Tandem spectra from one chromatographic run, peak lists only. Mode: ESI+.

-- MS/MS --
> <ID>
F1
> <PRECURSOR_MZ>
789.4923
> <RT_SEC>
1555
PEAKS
* [417.168] 20
* [417.206] 43
* [418.212] 37
* [419.222] 45
* [431.185] 103
* [431.221] 22
* [432.190] 64
* [432.229] 28
* [433.236] 125
* [434.241] 61
* [445.201] 136
* [445.237] 20
* [446.207] 108
* [446.243] 20
* [447.214] 104
* [448.219] 21
* [459.217] 69
* [460.223] 147
* [461.230] 131
* [462.234] 50
* [473.231] 32
* [474.238] 37
* [505.221] 74
* [533.251] 48
* [729.474] 23
* [789.491] 999

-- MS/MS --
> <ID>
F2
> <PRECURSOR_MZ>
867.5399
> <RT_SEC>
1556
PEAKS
* [405.206] 35
* [417.205] 45
* [418.211] 46
* [419.220] 41
* [431.185] 157
* [432.190] 97
* [432.228] 40
* [433.197] 35
* [433.237] 214
* [434.243] 106
* [445.201] 215
* [445.235] 36
* [446.206] 170
* [446.242] 29
* [447.215] 143
* [448.220] 51
* [459.217] 290
* [460.224] 471
* [461.230] 333
* [462.235] 105
* [473.232] 65
* [474.236] 40
* [477.227] 35
* [491.242] 41
* [505.222] 173
* [505.257] 40
* [506.224] 57
* [519.235] 48
* [533.253] 354
* [534.256] 136
* [535.261] 34
* [592.265] 92
* [593.273] 368
* [594.276] 124
* [595.280] 37
* [867.539] 999

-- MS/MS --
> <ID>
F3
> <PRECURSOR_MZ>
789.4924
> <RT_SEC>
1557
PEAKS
* [403.190] 46
* [405.206] 21
* [417.170] 24
* [417.206] 69
* [418.212] 40
* [419.221] 57
* [420.227] 22
* [431.185] 140
* [431.220] 58
* [432.191] 69
* [432.228] 33
* [433.200] 37
* [433.237] 139
* [434.242] 78
* [445.201] 198
* [445.237] 35
* [446.205] 118
* [446.242] 28
* [447.215] 131
* [459.216] 100
* [459.253] 23
* [460.223] 217
* [461.230] 160
* [462.235] 48
* [473.233] 54
* [474.237] 43
* [477.225] 28
* [491.242] 21
* [505.222] 76
* [506.225] 43
* [533.253] 43
* [729.470] 32
* [789.492] 999

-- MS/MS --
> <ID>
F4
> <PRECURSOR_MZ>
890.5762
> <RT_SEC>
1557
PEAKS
* [416.197] 51
* [417.202] 49
* [430.212] 66
* [431.185] 57
* [431.218] 70
* [432.188] 58
* [434.241] 50
* [444.192] 60
* [444.228] 57
* [445.199] 116
* [445.236] 144
* [446.205] 116
* [446.239] 123
* [447.212] 63
* [459.216] 484
* [459.252] 55
* [460.220] 587
* [460.256] 59
* [461.227] 244
* [462.232] 99
* [473.232] 298
* [474.235] 314
* [475.240] 75
* [487.247] 116
* [488.251] 130
* [505.221] 58
* [506.225] 56
* [515.242] 145
* [516.246] 167
* [575.263] 665
* [576.266] 999
* [577.270] 256
* [870.557] 221
* [871.561] 83
* [887.558] 73
* [888.563] 283

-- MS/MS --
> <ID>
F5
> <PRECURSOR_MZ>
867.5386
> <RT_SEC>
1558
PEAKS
* [417.205] 40
* [418.212] 31
* [419.222] 28
* [431.185] 109
* [431.222] 29
* [432.191] 65
* [432.229] 36
* [433.237] 126
* [434.243] 75
* [445.201] 152
* [445.236] 28
* [446.207] 131
* [446.242] 22
* [447.215] 113
* [448.220] 34
* [459.217] 196
* [460.224] 344
* [461.230] 263
* [462.235] 71
* [473.231] 42
* [474.238] 27
* [477.227] 40
* [487.249] 21
* [491.242] 23
* [492.248] 23
* [505.222] 128
* [506.226] 44
* [519.238] 32
* [533.253] 310
* [534.256] 118
* [535.260] 27
* [592.266] 118
* [593.273] 385
* [594.276] 145
* [595.280] 31
* [867.538] 999

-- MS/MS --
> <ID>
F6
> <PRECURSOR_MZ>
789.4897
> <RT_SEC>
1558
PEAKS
* [417.206] 59
* [418.211] 43
* [419.221] 38
* [431.184] 103
* [431.222] 39
* [432.191] 37
* [433.197] 40
* [433.238] 153
* [434.242] 63
* [445.200] 166
* [445.235] 29
* [446.207] 96
* [446.243] 34
* [447.216] 95
* [448.220] 42
* [459.217] 86
* [460.223] 178
* [461.231] 148
* [462.233] 32
* [473.231] 54
* [474.238] 35
* [491.243] 29
* [505.221] 70
* [505.260] 30
* [533.252] 50
* [789.492] 999

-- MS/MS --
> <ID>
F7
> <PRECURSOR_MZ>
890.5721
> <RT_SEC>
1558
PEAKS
* [430.212] 71
* [431.184] 58
* [431.218] 68
* [432.189] 68
* [433.235] 48
* [434.241] 67
* [444.192] 50
* [444.229] 71
* [445.199] 108
* [445.235] 153
* [446.204] 95
* [446.240] 115
* [447.211] 60
* [459.216] 461
* [459.252] 50
* [460.220] 582
* [460.257] 60
* [461.227] 240
* [462.233] 93
* [473.232] 299
* [474.235] 320
* [475.238] 69
* [487.247] 109
* [488.251] 131
* [489.257] 47
* [505.221] 61
* [506.225] 64
* [515.242] 169
* [516.245] 161
* [575.263] 639
* [576.266] 999
* [577.270] 224
* [870.557] 202
* [871.561] 89
* [887.557] 56
* [888.564] 311

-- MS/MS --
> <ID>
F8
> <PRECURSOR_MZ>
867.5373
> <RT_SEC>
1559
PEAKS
* [417.206] 46
* [418.213] 33
* [419.221] 35
* [431.185] 148
* [431.221] 35
* [432.191] 74
* [432.228] 40
* [433.197] 43
* [433.237] 150
* [434.242] 85
* [445.201] 190
* [445.237] 32
* [446.207] 165
* [446.243] 33
* [447.215] 141
* [448.220] 55
* [459.216] 229
* [460.223] 414
* [461.230] 363
* [462.234] 88
* [473.233] 59
* [474.238] 34
* [476.255] 30
* [477.227] 42
* [491.242] 32
* [505.222] 144
* [505.258] 30
* [506.225] 63
* [519.237] 40
* [533.253] 364
* [534.256] 133
* [592.266] 111
* [593.273] 396
* [594.277] 144
* [595.278] 30
* [867.539] 999

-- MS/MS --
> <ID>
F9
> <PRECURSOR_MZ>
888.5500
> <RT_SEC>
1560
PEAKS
* [416.196] 42
* [417.205] 42
* [430.213] 53
* [431.184] 74
* [431.219] 48
* [432.189] 53
* [433.236] 81
* [434.241] 59
* [444.192] 53
* [444.229] 54
* [445.200] 115
* [445.236] 121
* [446.205] 90
* [446.240] 51
* [447.214] 71
* [459.216] 524
* [459.252] 46
* [460.221] 346
* [461.228] 179
* [462.233] 62
* [473.231] 303
* [474.235] 144
* [487.247] 127
* [488.251] 66
* [505.221] 83
* [506.224] 38
* [515.242] 176
* [516.246] 64
* [547.268] 38
* [575.263] 999
* [576.266] 429
* [577.268] 77
* [869.554] 125
* [870.557] 100
* [885.548] 60
* [886.552] 490

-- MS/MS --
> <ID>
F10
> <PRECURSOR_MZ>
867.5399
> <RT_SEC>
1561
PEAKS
* [403.190] 23
* [417.206] 46
* [418.212] 23
* [419.221] 28
* [431.185] 133
* [431.222] 35
* [432.191] 64
* [432.229] 40
* [433.198] 31
* [433.237] 166
* [434.242] 76
* [445.201] 175
* [445.236] 29
* [446.207] 146
* [446.243] 22
* [447.215] 119
* [448.220] 39
* [459.217] 243
* [460.224] 388
* [461.230] 313
* [462.234] 87
* [473.232] 58
* [474.237] 34
* [477.226] 33
* [491.241] 34
* [505.222] 154
* [505.258] 23
* [506.225] 43
* [519.236] 41
* [533.253] 320
* [534.257] 115
* [592.267] 106
* [593.274] 369
* [594.278] 140
* [595.280] 34
* [867.540] 999

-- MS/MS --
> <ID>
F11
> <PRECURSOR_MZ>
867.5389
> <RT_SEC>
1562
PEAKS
* [417.206] 34
* [418.212] 27
* [419.220] 24
* [431.186] 120
* [431.220] 31
* [432.192] 66
* [432.228] 38
* [433.199] 33
* [433.237] 127
* [434.243] 74
* [445.200] 163
* [445.238] 24
* [446.207] 131
* [447.215] 118
* [448.221] 30
* [459.216] 199
* [460.223] 336
* [461.230] 270
* [462.235] 82
* [473.231] 58
* [474.238] 29
* [477.226] 22
* [487.248] 19
* [491.242] 27
* [505.221] 142
* [506.226] 50
* [518.229] 21
* [519.236] 34
* [533.253] 307
* [534.256] 113
* [535.259] 21
* [592.266] 107
* [593.273] 394
* [594.277] 145
* [595.279] 31
* [867.539] 999

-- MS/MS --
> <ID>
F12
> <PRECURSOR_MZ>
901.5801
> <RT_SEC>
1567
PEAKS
* [417.206] 83
* [431.186] 67
* [431.222] 99
* [433.236] 82
* [444.230] 83
* [445.200] 91
* [445.236] 124
* [446.242] 81
* [457.200] 62
* [458.208] 110
* [459.215] 175
* [459.253] 72
* [460.224] 152
* [461.231] 186
* [473.196] 311
* [473.231] 132
* [474.199] 131
* [474.237] 119
* [475.211] 143
* [485.231] 63
* [487.211] 263
* [487.247] 186
* [488.216] 185
* [489.223] 107
* [505.258] 78
* [515.242] 78
* [517.259] 114
* [531.236] 73
* [533.252] 135
* [561.246] 260
* [562.251] 89
* [563.262] 77
* [622.277] 210
* [623.283] 757
* [624.286] 299
* [901.580] 999

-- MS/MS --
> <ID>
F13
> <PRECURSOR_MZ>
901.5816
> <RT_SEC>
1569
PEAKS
* [431.220] 120
* [432.227] 60
* [433.236] 57
* [444.229] 68
* [445.200] 71
* [445.237] 102
* [446.240] 58
* [447.214] 54
* [457.200] 56
* [458.206] 115
* [459.216] 177
* [460.222] 138
* [461.230] 148
* [473.195] 321
* [473.232] 119
* [474.199] 153
* [474.238] 104
* [475.210] 99
* [485.231] 74
* [486.237] 62
* [487.209] 226
* [487.247] 178
* [488.215] 133
* [489.224] 113
* [501.227] 57
* [505.257] 77
* [517.257] 97
* [533.252] 119
* [561.246] 206
* [562.251] 67
* [563.262] 79
* [622.276] 168
* [623.284] 809
* [624.287] 300
* [625.287] 58
* [901.580] 999

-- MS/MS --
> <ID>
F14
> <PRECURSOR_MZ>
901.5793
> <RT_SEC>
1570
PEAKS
* [417.205] 48
* [431.221] 110
* [432.228] 65
* [433.236] 54
* [445.201] 59
* [445.236] 77
* [447.215] 45
* [458.207] 54
* [459.216] 146
* [459.250] 43
* [460.222] 126
* [461.231] 160
* [472.224] 60
* [473.195] 265
* [473.231] 95
* [474.199] 86
* [474.238] 90
* [475.210] 95
* [487.211] 200
* [487.246] 92
* [488.216] 98
* [488.252] 66
* [489.224] 88
* [490.232] 48
* [503.241] 44
* [505.257] 48
* [517.257] 87
* [533.252] 81
* [561.248] 201
* [562.250] 63
* [622.277] 166
* [623.284] 792
* [624.287] 329
* [625.262] 45
* [625.289] 74
* [901.581] 999

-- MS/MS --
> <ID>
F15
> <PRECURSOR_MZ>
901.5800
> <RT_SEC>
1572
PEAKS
* [417.206] 82
* [431.221] 145
* [433.236] 68
* [444.230] 61
* [445.201] 112
* [445.234] 84
* [457.201] 72
* [458.208] 109
* [459.215] 174
* [459.253] 88
* [460.224] 164
* [461.232] 148
* [462.235] 83
* [472.225] 93
* [473.196] 308
* [473.232] 154
* [474.199] 122
* [474.239] 149
* [475.209] 96
* [485.230] 68
* [487.212] 247
* [487.246] 135
* [488.216] 139
* [489.226] 100
* [505.258] 66
* [515.241] 72
* [517.259] 86
* [533.251] 110
* [561.248] 193
* [562.253] 91
* [622.276] 210
* [623.284] 789
* [624.288] 291
* [625.290] 102
* [627.234] 67
* [901.581] 999

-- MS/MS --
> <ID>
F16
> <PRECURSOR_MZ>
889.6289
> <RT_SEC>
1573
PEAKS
* [417.206] 55
* [418.213] 37
* [419.220] 34
* [431.184] 99
* [431.222] 41
* [432.190] 67
* [432.228] 38
* [433.198] 43
* [433.236] 164
* [434.242] 76
* [435.248] 38
* [445.201] 152
* [445.236] 47
* [446.207] 125
* [446.240] 32
* [447.214] 135
* [448.220] 41
* [459.217] 188
* [459.254] 30
* [460.223] 266
* [461.231] 237
* [462.234] 86
* [473.232] 111
* [474.238] 58
* [477.226] 40
* [487.247] 48
* [505.222] 92
* [506.225] 35
* [519.238] 29
* [533.253] 78
* [534.257] 41
* [575.263] 57
* [593.274] 62
* [827.543] 42
* [887.565] 999
* [889.628] 85

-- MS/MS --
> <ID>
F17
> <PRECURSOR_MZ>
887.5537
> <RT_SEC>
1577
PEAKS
* [417.205] 42
* [418.211] 25
* [419.222] 49
* [431.185] 125
* [431.220] 33
* [432.191] 52
* [432.228] 43
* [433.200] 43
* [433.237] 153
* [434.242] 84
* [435.251] 25
* [445.200] 171
* [445.236] 59
* [446.206] 110
* [446.244] 24
* [447.215] 131
* [447.248] 26
* [448.219] 39
* [459.216] 180
* [460.223] 260
* [461.231] 235
* [462.234] 62
* [473.232] 80
* [474.238] 53
* [477.225] 25
* [487.247] 39
* [505.222] 92
* [506.226] 25
* [533.253] 88
* [534.255] 42
* [575.265] 35
* [593.273] 52
* [609.268] 24
* [827.545] 41
* [885.552] 39
* [887.565] 999

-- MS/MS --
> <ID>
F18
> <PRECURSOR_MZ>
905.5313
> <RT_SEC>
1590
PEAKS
* [430.177] 51
* [431.223] 62
* [443.186] 61
* [444.192] 76
* [445.200] 78
* [457.201] 94
* [458.208] 112
* [459.215] 284
* [460.222] 132
* [461.226] 36
* [465.146] 70
* [467.197] 68
* [479.161] 241
* [480.168] 139
* [481.167] 108
* [482.164] 48
* [493.177] 218
* [494.183] 323
* [495.190] 196
* [496.186] 74
* [497.188] 59
* [507.191] 68
* [531.237] 47
* [539.181] 109
* [541.181] 37
* [553.197] 40
* [567.214] 437
* [568.217] 180
* [569.210] 127
* [570.215] 34
* [626.225] 133
* [627.234] 586
* [628.236] 225
* [629.233] 175
* [630.235] 49
* [905.530] 999

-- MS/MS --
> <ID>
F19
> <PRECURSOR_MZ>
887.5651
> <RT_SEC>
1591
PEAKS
* [430.213] 78
* [431.185] 118
* [431.220] 73
* [432.190] 58
* [433.237] 152
* [434.241] 63
* [444.230] 102
* [445.201] 192
* [445.237] 172
* [446.207] 129
* [447.216] 111
* [458.208] 62
* [459.217] 495
* [459.254] 130
* [460.223] 470
* [461.230] 276
* [462.235] 100
* [472.223] 77
* [473.232] 283
* [474.235] 107
* [487.249] 175
* [488.252] 77
* [489.228] 59
* [503.243] 57
* [505.221] 149
* [515.242] 87
* [531.238] 64
* [547.268] 233
* [548.272] 110
* [575.263] 999
* [576.267] 349
* [577.271] 67
* [591.257] 90
* [609.267] 92
* [885.550] 299
* [887.564] 298

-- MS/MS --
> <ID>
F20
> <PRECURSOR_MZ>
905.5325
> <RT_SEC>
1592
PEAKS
* [429.168] 40
* [430.176] 41
* [431.222] 69
* [443.185] 77
* [444.192] 63
* [445.199] 51
* [457.200] 54
* [458.208] 97
* [459.216] 244
* [460.222] 138
* [465.146] 62
* [467.197] 77
* [479.162] 336
* [480.167] 111
* [481.172] 112
* [482.175] 42
* [493.177] 264
* [494.185] 353
* [495.189] 281
* [496.185] 106
* [497.189] 57
* [507.192] 64
* [539.182] 120
* [540.184] 50
* [541.182] 43
* [552.189] 39
* [553.196] 45
* [567.214] 515
* [568.217] 164
* [569.212] 134
* [626.227] 113
* [627.235] 560
* [628.236] 226
* [629.232] 199
* [630.236] 55
* [905.531] 999

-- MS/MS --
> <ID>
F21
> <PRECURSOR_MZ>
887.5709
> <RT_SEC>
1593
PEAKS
* [417.205] 54
* [430.214] 81
* [431.186] 77
* [433.237] 104
* [434.243] 52
* [444.228] 95
* [445.201] 179
* [445.236] 119
* [446.210] 73
* [447.215] 61
* [459.216] 408
* [459.253] 80
* [460.224] 320
* [461.231] 227
* [462.234] 76
* [472.224] 56
* [473.233] 208
* [474.237] 75
* [475.210] 49
* [487.248] 143
* [488.253] 55
* [503.243] 71
* [505.221] 87
* [515.241] 79
* [547.268] 279
* [548.273] 100
* [575.263] 999
* [576.266] 369
* [577.268] 73
* [591.259] 179
* [592.262] 66
* [609.269] 94
* [610.274] 51
* [821.657] 51
* [885.550] 171
* [887.564] 200

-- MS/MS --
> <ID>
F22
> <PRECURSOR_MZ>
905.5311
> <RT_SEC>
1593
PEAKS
* [429.169] 33
* [431.220] 58
* [443.185] 47
* [444.193] 42
* [445.199] 36
* [457.200] 41
* [458.208] 70
* [459.216] 206
* [460.222] 116
* [461.229] 34
* [465.145] 61
* [466.150] 46
* [467.198] 60
* [479.161] 241
* [480.168] 119
* [481.171] 93
* [482.179] 42
* [493.177] 224
* [494.184] 310
* [495.190] 204
* [496.186] 111
* [497.188] 50
* [507.195] 48
* [539.182] 128
* [540.186] 43
* [541.180] 45
* [567.214] 471
* [568.218] 159
* [569.212] 151
* [570.216] 38
* [626.228] 137
* [627.234] 587
* [628.237] 245
* [629.233] 195
* [630.236] 49
* [905.532] 999

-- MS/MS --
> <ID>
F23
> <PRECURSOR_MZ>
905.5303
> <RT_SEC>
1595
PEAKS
* [429.169] 29
* [431.222] 45
* [443.186] 54
* [444.192] 48
* [445.200] 42
* [457.200] 29
* [458.208] 46
* [459.216] 195
* [460.221] 93
* [461.229] 36
* [465.145] 66
* [466.151] 37
* [467.197] 61
* [479.161] 223
* [480.167] 146
* [481.172] 97
* [482.171] 35
* [493.177] 211
* [494.184] 298
* [495.190] 191
* [496.184] 104
* [497.189] 54
* [507.192] 80
* [539.182] 126
* [540.185] 37
* [567.214] 405
* [568.217] 184
* [569.212] 144
* [570.216] 51
* [626.227] 129
* [627.234] 588
* [628.237] 223
* [629.233] 198
* [630.235] 42
* [886.555] 33
* [905.532] 999

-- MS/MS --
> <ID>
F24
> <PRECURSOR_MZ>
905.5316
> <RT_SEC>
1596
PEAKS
* [431.221] 42
* [443.185] 44
* [444.193] 35
* [444.229] 37
* [445.200] 47
* [458.210] 59
* [459.217] 184
* [460.222] 125
* [461.229] 39
* [465.147] 69
* [467.198] 69
* [468.200] 35
* [479.162] 281
* [480.167] 131
* [481.173] 96
* [482.175] 40
* [493.178] 232
* [494.185] 309
* [495.191] 223
* [496.186] 106
* [497.190] 67
* [507.193] 64
* [539.184] 113
* [540.187] 39
* [541.182] 37
* [567.215] 482
* [568.218] 191
* [569.212] 140
* [570.215] 45
* [626.228] 140
* [627.235] 630
* [628.238] 265
* [629.235] 208
* [630.236] 49
* [886.557] 40
* [905.532] 999

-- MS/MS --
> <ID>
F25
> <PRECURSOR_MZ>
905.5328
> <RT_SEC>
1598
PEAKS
* [431.221] 61
* [443.185] 49
* [444.192] 54
* [445.200] 57
* [458.208] 73
* [459.216] 268
* [460.221] 133
* [461.228] 41
* [465.146] 82
* [466.152] 45
* [467.198] 74
* [468.202] 39
* [469.197] 37
* [479.161] 296
* [480.167] 158
* [481.172] 130
* [482.166] 48
* [493.177] 290
* [494.184] 382
* [495.190] 245
* [496.184] 114
* [497.189] 72
* [507.193] 79
* [539.182] 134
* [540.184] 55
* [541.181] 55
* [567.214] 550
* [568.217] 190
* [569.211] 166
* [570.216] 43
* [626.225] 137
* [627.234] 657
* [628.237] 250
* [629.233] 213
* [630.234] 60
* [905.531] 999

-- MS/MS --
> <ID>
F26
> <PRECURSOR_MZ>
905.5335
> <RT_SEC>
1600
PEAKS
* [431.222] 51
* [443.185] 53
* [444.191] 41
* [445.200] 51
* [457.201] 43
* [458.209] 65
* [459.217] 243
* [460.222] 123
* [461.228] 40
* [465.146] 91
* [466.151] 44
* [467.198] 81
* [479.162] 301
* [480.167] 149
* [481.172] 106
* [482.168] 46
* [493.177] 264
* [494.185] 363
* [495.190] 255
* [496.184] 110
* [497.190] 64
* [507.193] 69
* [539.183] 138
* [540.186] 47
* [541.182] 39
* [553.198] 41
* [567.214] 520
* [568.217] 189
* [569.212] 189
* [570.215] 52
* [626.226] 137
* [627.235] 678
* [628.237] 264
* [629.233] 202
* [630.235] 63
* [905.532] 999

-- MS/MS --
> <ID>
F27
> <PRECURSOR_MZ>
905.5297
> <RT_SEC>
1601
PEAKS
* [431.222] 55
* [443.185] 49
* [444.191] 49
* [445.200] 48
* [457.200] 36
* [458.208] 62
* [459.216] 243
* [460.222] 131
* [461.228] 38
* [465.146] 90
* [466.151] 41
* [467.199] 90
* [479.162] 303
* [480.167] 149
* [481.173] 125
* [482.169] 47
* [493.177] 251
* [494.184] 356
* [495.190] 269
* [496.185] 133
* [497.189] 74
* [507.193] 76
* [539.183] 139
* [540.186] 54
* [541.182] 39
* [553.196] 39
* [567.214] 522
* [568.216] 199
* [569.212] 152
* [570.214] 50
* [626.227] 139
* [627.234] 594
* [628.237] 242
* [629.233] 199
* [630.234] 62
* [905.530] 999

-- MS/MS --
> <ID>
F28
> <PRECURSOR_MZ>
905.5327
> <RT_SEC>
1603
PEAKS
* [431.220] 50
* [443.185] 52
* [444.191] 44
* [445.199] 43
* [457.200] 34
* [458.209] 64
* [459.216] 212
* [460.222] 116
* [461.227] 33
* [465.146] 77
* [466.152] 35
* [467.198] 82
* [479.162] 289
* [480.167] 153
* [481.172] 117
* [482.167] 41
* [493.177] 249
* [494.184] 351
* [495.190] 240
* [496.185] 109
* [497.189] 67
* [507.193] 78
* [539.183] 127
* [540.186] 40
* [541.181] 50
* [553.197] 35
* [567.214] 496
* [568.217] 189
* [569.213] 147
* [570.215] 38
* [626.227] 150
* [627.235] 645
* [628.237] 252
* [629.233] 209
* [630.235] 53
* [905.531] 999

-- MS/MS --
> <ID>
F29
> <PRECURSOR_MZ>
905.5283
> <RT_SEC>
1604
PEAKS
* [415.190] 34
* [431.220] 52
* [443.185] 42
* [444.191] 43
* [445.199] 46
* [457.200] 44
* [458.207] 61
* [459.216] 240
* [460.221] 129
* [461.227] 37
* [465.145] 89
* [466.151] 40
* [467.198] 78
* [479.161] 314
* [480.167] 163
* [481.173] 117
* [482.168] 48
* [493.177] 259
* [494.184] 356
* [495.189] 251
* [496.184] 119
* [497.189] 62
* [507.192] 73
* [539.182] 142
* [540.185] 51
* [541.180] 48
* [567.214] 486
* [568.217] 188
* [569.211] 160
* [570.214] 39
* [626.227] 132
* [627.234] 642
* [628.237] 252
* [629.233] 212
* [630.235] 60
* [905.531] 999

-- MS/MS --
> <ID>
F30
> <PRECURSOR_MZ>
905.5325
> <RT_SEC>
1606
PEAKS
* [429.170] 36
* [431.221] 57
* [443.185] 59
* [444.192] 42
* [445.200] 45
* [457.201] 37
* [458.208] 52
* [459.217] 238
* [460.222] 127
* [465.146] 85
* [466.151] 49
* [467.198] 84
* [479.162] 307
* [480.167] 169
* [481.171] 114
* [482.171] 39
* [493.177] 271
* [494.184] 363
* [495.190] 250
* [496.185] 125
* [497.190] 72
* [507.193] 71
* [539.183] 138
* [540.185] 39
* [541.182] 42
* [553.196] 36
* [567.214] 529
* [568.218] 195
* [569.212] 170
* [570.214] 46
* [626.227] 133
* [627.234] 652
* [628.236] 252
* [629.233] 207
* [630.235] 63
* [905.531] 999

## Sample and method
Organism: Pseudo-nitzschia multistriata
MS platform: Bruker Daltonics maXis series
Sample: material: cell pellet endo-metabolites; medium: artificial sea water
Study: MetaboLights MTBLS1714 - GNPS A metabolomics exploration of the sexual phase in the marine diatom Pseudo-nitzschia multistriata
Keywords: GNPS Metabolomics MetaboLights
MassIVE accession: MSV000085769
